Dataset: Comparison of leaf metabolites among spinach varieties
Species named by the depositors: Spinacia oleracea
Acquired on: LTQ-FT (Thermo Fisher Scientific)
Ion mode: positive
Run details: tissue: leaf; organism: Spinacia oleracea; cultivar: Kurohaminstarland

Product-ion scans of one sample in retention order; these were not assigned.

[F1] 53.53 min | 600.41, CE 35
508.41 999
582.43 505
507.43 348
581.51 202
221.25 197
222.31 122
378.39 92
544.40 87
392.32 75
490.22 71
391.34 68
520.31 68
420.21 68
299.35 68
209.44 63
564.34 63
207.16 61
442.29 56

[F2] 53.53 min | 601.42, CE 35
509.30 999
583.42 782
508.29 392
221.06 193
565.39 173
222.12 164
521.43 118
300.28 114
393.30 110
223.29 103
582.35 96
379.32 92
545.07 82
421.37 72
420.40 72
416.23 71
378.32 71
391.28 70

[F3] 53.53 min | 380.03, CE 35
311.86 999
309.99 20

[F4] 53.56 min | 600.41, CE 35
508.34 999
582.30 544
507.26 208
221.17 152
222.30 73
392.30 73
365.24 65
564.32 55
494.46 51
313.31 51
209.19 50
420.32 47
378.29 47
300.38 46
432.26 44
520.32 43
207.21 42
281.06 41

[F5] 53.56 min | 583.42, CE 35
565.27 999
491.36 223
547.27 121
221.18 109
375.37 104
403.35 94
509.34 83
287.13 75
247.22 71
385.38 67
291.26 63
275.29 60
207.30 58
357.26 52
265.34 52
379.12 51
237.31 48
183.24 46

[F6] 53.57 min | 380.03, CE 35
311.91 999

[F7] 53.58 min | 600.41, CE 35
508.33 999
582.37 639
507.41 414
221.14 310
581.29 160
222.18 112
564.43 111
203.29 91
247.12 77
282.29 77
420.38 75
392.34 74
366.36 74
281.28 71
432.47 70
391.29 66
300.26 65
377.34 63

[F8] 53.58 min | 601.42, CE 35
509.38 999
583.49 782
508.33 432
582.80 257
221.36 207
222.21 153
565.56 117
392.39 104
366.31 95
507.41 93
379.28 85
393.35 84
443.29 76
223.20 74
209.31 72
564.94 70
353.24 64
287.22 61

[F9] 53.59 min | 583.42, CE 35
565.32 999
491.40 309
221.14 165
403.27 131
375.40 126
547.33 100
209.17 88
527.28 70
509.18 69
425.33 68
385.36 58
287.23 57
357.23 53
247.25 51
283.19 51
207.29 50
471.36 45
271.13 43

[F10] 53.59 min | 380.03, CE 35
311.87 999

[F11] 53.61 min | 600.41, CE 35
508.34 999
582.37 399
221.19 271
507.37 244
581.72 124
520.32 113
222.14 109
420.37 96
442.24 86
564.37 83
392.35 79
286.22 69
299.27 66
378.31 64
365.24 62
235.26 58
209.33 57
311.23 55

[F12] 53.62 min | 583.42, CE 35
565.39 999
491.33 455
375.30 294
221.21 188
509.39 150
547.44 134
403.34 120
297.33 81
301.19 81
503.23 80
379.15 78
357.30 76
527.50 72
429.30 66
361.43 66
223.29 64
251.28 61
203.21 56
